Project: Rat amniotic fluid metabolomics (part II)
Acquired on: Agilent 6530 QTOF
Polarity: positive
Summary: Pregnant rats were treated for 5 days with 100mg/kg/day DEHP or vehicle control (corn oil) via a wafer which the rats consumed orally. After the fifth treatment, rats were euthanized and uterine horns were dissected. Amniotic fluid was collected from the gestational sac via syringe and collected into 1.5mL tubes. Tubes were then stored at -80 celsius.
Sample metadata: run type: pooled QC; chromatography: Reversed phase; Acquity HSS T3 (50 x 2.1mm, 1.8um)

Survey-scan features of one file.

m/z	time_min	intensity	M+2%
223.206	18.86	1.3e4	-
144.586	18.86	1.2e4	-
311.156	18.86	1.2e4	-
153.127	18.86	6.2e3	-
209.190	18.87	1.5e4	-
191.179	18.87	1.5e4	-
135.117	18.87	7.3e3	-
153.591	18.87	5.3e3	-
236.144	18.88	4.3e3	-
318.139	18.90	9.8e3	-
287.120	18.90	8.1e3	-
226.112	18.91	1.3e4	-
230.049	18.91	1.1e4	-
333.106	18.91	1.1e4	-
144.061	18.91	1.1e4	-
345.114	18.91	8.1e3	42
245.086	18.91	7.5e3	-
343.112	18.91	6.5e3	-
291.092	18.92	2.6e4	-
327.139	18.92	2.0e4	-
451.216	18.92	1.9e4	-
123.046	18.92	8.5e3	-
57.071	18.92	7.3e3	-
251.106	18.92	6.7e3	-
189.022	18.92	5.4e3	-
302.085	18.92	5.0e3	-
318.137	18.92	1.1e4	-
335.221	18.92	1.1e4	-
399.216	18.93	4.6e3	-
255.136	18.94	2.3e4	-
519.329	18.94	1.3e4	-
357.204	18.94	1.2e4	-
233.153	18.94	9.3e3	-
479.337	18.94	6.9e3	-
581.301	18.94	4.8e3	-
355.701	18.94	4.5e3	-
359.221	18.95	7.5e3	-
466.317	18.97	3.1e4	6
488.299	18.97	1.6e4	7
448.306	18.97	1.5e4	13
430.295	18.97	6.6e3	17
328.231	18.97	6.2e3	-
265.179	18.97	4.9e3	-
252.636	18.97	2.6e4	-
504.265	18.97	7.9e3	-
389.230	18.99	4.1e3	-
409.177	19.02	1.8e4	-
512.333	19.02	4.6e3	-
387.196	19.02	4.2e3	-
275.645	19.02	4.1e3	-
394.295	19.04	5.9e3	-
140.992	19.04	4.6e3	-
97.971	19.05	4.5e3	-
365.277	19.07	6.7e3	-
377.230	19.07	4.5e3	-
343.295	19.07	1.0e4	-
535.289	19.08	5.7e3	-
257.227	19.08	4.3e3	-
265.171	19.11	4.5e3	-
191.179	19.12	1.5e4	-
209.190	19.12	1.5e4	-
223.206	19.12	1.3e4	-
153.591	19.12	6.7e3	-
97.981	19.12	4.8e3	-
144.586	19.12	1.4e4	-
311.155	19.12	1.3e4	-
135.117	19.12	7.4e3	-
153.127	19.12	6.7e3	-
375.213	19.20	4.6e3	-
115.958	19.20	3.9e3	-
233.189	19.20	3.9e3	-
431.242	19.22	4.2e3	-
304.231	19.22	6.4e3	-
158.998	19.23	1.4e4	-
301.217	19.23	8.3e3	-
299.162	19.24	8.3e3	-
377.230	19.25	4.5e3	-
140.994	19.27	5.0e3	-
97.970	19.27	4.8e3	-
273.183	19.29	9.1e3	-
389.230	19.29	4.4e3	-
126.985	19.31	2.0e4	-
129.980	19.32	9.8e3	-
375.210	19.33	6.6e3	-
357.279	19.34	1.4e4	-
334.143	19.37	5.9e3	-
312.160	19.37	5.4e3	-
168.984	19.37	4.6e3	-
331.189	19.38	1.9e4	-
409.257	19.39	1.5e4	-
309.207	19.39	7.3e3	-
626.355	19.41	5.8e3	12
127.985	19.42	5.3e3	-
383.221	19.42	8.5e3	-
275.645	19.43	2.2e4	-
534.318	19.44	1.5e4	-
319.227	19.44	6.8e3	-
370.295	19.45	4.3e3	-
458.349	19.47	1.1e4	-
298.275	19.50	1.1e4	4
536.335	19.51	4.4e3	-
312.160	19.52	8.1e3	-
273.183	19.52	1.6e4	5
334.143	19.53	8.9e3	-
251.199	19.53	6.4e3	-
565.306	19.54	1.6e4	10
289.177	19.54	5.1e3	-
606.330	19.55	8.1e3	13
375.191	19.56	5.1e3	-
359.220	19.57	2.0e4	-
337.233	19.57	6.4e3	-
255.136	19.57	7.5e3	-
357.278	19.60	7.4e3	-
396.310	19.61	7.2e3	-
143.993	19.62	8.2e3	-
291.196	19.62	2.1e4	-
140.993	19.62	5.3e3	-
185.589	19.62	4.7e3	-
277.184	19.62	4.2e3	-
367.246	19.66	5.0e3	-
301.141	19.66	4.0e3	-
142.970	19.67	4.9e3	-
301.144	19.67	4.8e3	-
113.964	19.70	4.9e3	-
325.209	19.71	4.6e3	-
235.170	19.72	2.5e4	-
178.091	19.72	6.6e3	-
203.531	19.72	5.4e3	-
258.280	19.74	4.3e3	-
637.227	19.75	8.1e3	16
615.245	19.76	3.0e4	-
616.251	19.76	2.2e4	14
599.251	19.76	6.2e3	13
116.986	19.77	9.5e3	-
255.137	19.78	9.1e3	-
158.009	19.80	5.8e3	-
264.128	19.81	4.2e3	-
330.246	19.82	4.3e3	-
179.589	19.83	1.2e4	-
363.147	19.83	4.6e3	-
287.644	19.85	9.9e3	-
246.008	19.85	9.7e3	-
71.086	19.85	7.0e3	-
57.071	19.85	6.3e3	-
337.234	19.85	6.0e3	-
361.235	19.85	4.3e3	-
536.334	19.86	3.0e4	8
279.159	19.86	2.9e4	-
558.317	19.86	2.5e4	-
149.023	19.86	1.7e4	-
278.639	19.86	1.2e4	-
518.324	19.86	7.7e3	-
319.223	19.86	5.2e3	-
298.135	19.86	5.1e3	-
360.221	19.86	4.2e3	-
252.128	19.87	2.0e4	-
359.219	19.87	1.9e4	-
797.457	19.87	7.8e3	19
453.189	19.87	6.1e3	-
211.101	19.87	5.5e3	-
257.107	19.87	5.2e3	-
311.128	19.87	4.7e3	-
781.485	19.87	1.2e4	15
299.121	19.87	7.7e3	-
385.236	19.87	6.7e3	-
527.816	19.87	4.9e3	-
519.315	19.87	4.8e3	-
691.444	19.88	9.7e3	-
445.332	19.88	6.5e3	-
624.314	19.88	4.5e3	-
597.331	19.89	7.8e3	-
463.341	19.89	6.6e3	-
520.837	19.89	6.0e3	-
598.327	19.89	4.1e3	-
961.695	19.89	4.0e3	-
612.291	19.89	3.9e3	-
330.247	19.94	1.3e4	-
372.311	19.96	1.9e4	-
184.987	19.97	1.5e4	-
186.985	19.97	6.5e3	-
99.970	19.97	5.9e3	-
167.014	19.98	3.0e4	-
145.955	19.98	6.1e3	-
359.219	19.99	1.6e4	-
319.226	19.99	6.2e3	-
375.187	19.99	5.7e3	-
140.994	19.99	5.6e3	-
143.959	20.00	1.5e4	-
335.221	20.00	1.1e4	-
396.127	20.03	9.0e3	-
892.882	20.03	8.7e3	-
362.127	20.03	4.1e3	-
742.322	20.04	5.9e3	-
439.715	20.05	4.9e3	-
910.369	20.05	4.4e3	-
917.376	20.06	1.8e4	22
923.391	20.06	1.4e4	23
962.302	20.06	4.1e3	49
894.385	20.07	1.4e4	-
887.388	20.07	6.3e3	-
